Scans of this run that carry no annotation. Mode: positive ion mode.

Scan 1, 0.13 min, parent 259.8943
111.089	28
116.996	9
117.980	22
119.012	7
143.012	6
145.027	28
175.049	26
180.888	6
191.032	100
193.028	29
197.891	8
203.031	6
207.876	6
208.883	26
213.014	11
221.885	8
222.899	6
225.887	9
226.893	11
231.025	9
235.870	7
236.878	25

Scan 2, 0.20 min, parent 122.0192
56.965	2
62.929	18
72.937	12
78.998	2
84.960	23
90.948	3
97.008	22
102.970	3
103.955	3
113.964	2
122.019	100

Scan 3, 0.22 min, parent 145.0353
62.929	6
84.960	18
97.008	6
121.966	29
122.019	100

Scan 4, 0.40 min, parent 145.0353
84.960	18
97.008	9
121.966	27
122.019	100

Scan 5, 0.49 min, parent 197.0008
70.958	5
72.937	25
90.948	4
111.985	23
113.964	100
131.974	46
132.958	34
139.070	3
150.969	38
154.990	3
155.974	62
173.985	30

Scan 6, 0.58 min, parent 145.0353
62.929	3
84.960	24
97.008	10
121.966	30
122.019	100

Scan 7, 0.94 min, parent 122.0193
62.929	7
63.070	1
72.937	3
79.018	2
84.960	25
85.056	1
97.008	21
99.003	2
102.971	2
122.019	100

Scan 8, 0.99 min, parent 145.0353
84.960	22
97.008	8
121.966	19
122.019	100

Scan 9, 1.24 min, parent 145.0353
62.929	3
84.960	26
97.008	7
102.970	4
121.966	24
122.019	100

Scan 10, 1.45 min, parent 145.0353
62.929	5
84.960	26
97.008	9
102.970	3
121.966	23
122.019	100

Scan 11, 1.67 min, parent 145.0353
62.930	3
84.960	21
97.008	9
102.970	3
103.956	4
121.966	22
122.019	100

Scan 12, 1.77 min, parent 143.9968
84.960	100
97.008	10
102.970	18
120.024	32
120.981	7
121.966	21
122.019	54

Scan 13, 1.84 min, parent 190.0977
54.019	5
61.025	6
68.907	8
107.060	15
125.071	16
148.087	12
172.087	7
190.096	100

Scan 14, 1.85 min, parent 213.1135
88.075	8
128.863	4
131.930	23
131.974	4
149.940	19
173.000	5
213.114	100

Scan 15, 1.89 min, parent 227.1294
58.923	4
90.977	7
157.061	26
177.833	5
227.130	100

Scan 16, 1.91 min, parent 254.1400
52.955	3
85.898	3
212.120	4
213.114	6
254.141	100

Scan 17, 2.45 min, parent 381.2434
54.389	4
56.668	4
67.639	4
67.856	4
172.045	5
307.515	4
323.450	5
381.243	100

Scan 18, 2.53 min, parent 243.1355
89.015	13
119.833	12
144.132	10
155.116	14
243.138	100

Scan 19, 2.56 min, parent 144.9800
62.929	21
103.955	13
121.966	100
144.982	4

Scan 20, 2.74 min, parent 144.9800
62.929	19
103.956	13
121.966	100
144.982	4

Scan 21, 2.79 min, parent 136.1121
121.089	5
136.112	100

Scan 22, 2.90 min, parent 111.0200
63.078	38
67.961	47
68.050	45
83.061	54
87.004	100

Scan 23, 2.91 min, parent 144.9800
62.929	19
103.955	12
121.966	100
144.982	4

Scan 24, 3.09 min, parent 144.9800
62.929	20
103.955	14
121.966	100
144.982	4

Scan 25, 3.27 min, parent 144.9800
62.929	17
103.956	12
121.966	100
144.982	4

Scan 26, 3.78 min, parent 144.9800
62.929	16
103.956	11
121.966	100
144.982	4

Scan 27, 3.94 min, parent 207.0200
111.114	4
115.964	100
133.974	35
152.150	3
165.991	4
182.225	3
184.001	13

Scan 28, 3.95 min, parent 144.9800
62.929	18
103.956	13
121.966	100
144.982	3

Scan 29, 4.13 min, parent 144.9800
62.929	17
103.956	11
121.966	100
144.983	4

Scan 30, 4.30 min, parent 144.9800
62.929	19
103.955	13
121.966	100
144.982	3

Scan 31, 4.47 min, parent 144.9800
62.929	18
103.955	12
121.966	100
144.982	4

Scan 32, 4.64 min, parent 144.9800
62.929	18
103.956	11
121.966	100
144.982	3

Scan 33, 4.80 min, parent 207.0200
115.964	100
116.973	4
133.975	29
165.991	5
184.002	10

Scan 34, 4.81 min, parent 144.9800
62.929	22
103.956	14
121.966	100

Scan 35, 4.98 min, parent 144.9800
62.929	18
103.956	11
121.966	100
144.982	3

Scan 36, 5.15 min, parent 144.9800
62.929	18
103.955	12
121.966	100
144.982	4

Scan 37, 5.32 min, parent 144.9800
62.929	15
103.955	13
121.966	100

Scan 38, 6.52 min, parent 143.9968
60.958	4
62.929	15
79.018	6
84.960	91
97.008	14
102.970	17
103.955	13
104.009	4
120.024	31
120.965	9
120.981	4
121.966	86
122.019	100

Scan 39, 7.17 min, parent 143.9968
84.960	100
97.008	10
102.970	20
120.023	26
120.981	5
121.966	14
122.019	49

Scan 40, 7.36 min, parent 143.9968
84.960	100
97.008	12
102.948	4
102.970	18
120.023	30
120.980	9
121.966	11
122.019	51

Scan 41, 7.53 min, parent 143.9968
84.960	100
97.008	7
102.948	5
102.970	15
120.024	30
120.981	4
121.966	10
122.019	39

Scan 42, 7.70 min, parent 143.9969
84.960	100
97.008	9
102.948	5
102.970	19
120.024	29
120.981	7
121.966	8
122.019	53

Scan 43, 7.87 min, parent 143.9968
84.960	100
97.008	10
102.970	17
120.024	29
120.981	5
121.966	7
122.019	42

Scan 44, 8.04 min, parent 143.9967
84.960	100
97.008	9
102.970	17
120.023	34
121.966	10
122.019	50

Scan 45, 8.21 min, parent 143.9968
84.960	100
97.008	10
102.970	20
120.024	22
121.966	10
122.019	43

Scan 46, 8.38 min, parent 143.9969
84.960	100
97.008	11
102.013	4
102.970	18
120.023	29
120.981	4
121.966	9
122.019	46

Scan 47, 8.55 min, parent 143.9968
84.960	100
97.008	13
102.970	16
120.023	28
120.981	4
121.966	9
122.019	43

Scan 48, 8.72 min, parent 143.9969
84.960	100
97.008	11
102.970	16
120.024	29
121.966	9
122.019	42

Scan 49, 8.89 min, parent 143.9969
84.960	100
97.007	9
102.970	18
120.024	32
120.981	5
121.966	12
122.019	50

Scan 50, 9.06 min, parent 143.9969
84.960	100
97.008	10
102.013	5
102.970	15
120.024	34
120.981	3
121.966	8
122.019	42

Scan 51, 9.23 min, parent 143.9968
84.960	100
97.008	15
102.970	19
120.023	34
120.981	5
121.966	9
122.019	41

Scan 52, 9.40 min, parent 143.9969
84.960	100
97.007	11
102.970	17
120.024	33
120.981	7
121.966	8
122.019	52

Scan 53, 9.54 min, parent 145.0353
84.960	25
97.008	7
121.966	16
122.019	100

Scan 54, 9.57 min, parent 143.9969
84.960	100
97.008	14
102.970	16
120.024	32
121.966	9
122.019	54

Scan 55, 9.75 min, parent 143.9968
62.929	3
84.960	100
97.008	10
102.970	19
120.024	34
120.981	6
121.966	11
122.019	56

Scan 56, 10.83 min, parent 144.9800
62.929	19
103.956	13
121.966	100
144.982	4

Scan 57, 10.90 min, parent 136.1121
135.067	2
136.022	32
136.062	29
136.077	5
136.087	5
136.112	100

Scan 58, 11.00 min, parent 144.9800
62.929	20
103.956	11
121.966	100
144.982	4

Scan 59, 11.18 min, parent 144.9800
62.929	19
103.955	13
121.966	100
144.982	5

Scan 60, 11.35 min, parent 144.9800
62.929	17
103.955	13
121.966	100
144.982	3

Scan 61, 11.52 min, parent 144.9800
62.929	17
103.955	11
121.966	100
144.983	4

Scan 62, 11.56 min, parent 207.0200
115.964	100
133.975	30
165.991	5
184.002	13

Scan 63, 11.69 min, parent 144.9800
62.929	22
103.955	12
121.966	100
144.982	3

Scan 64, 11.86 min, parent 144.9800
62.929	19
103.955	11
121.966	100
144.982	4

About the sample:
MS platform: Q Exactive
Run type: blank
Method: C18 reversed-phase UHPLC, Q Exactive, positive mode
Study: SEED - Rat Cecum
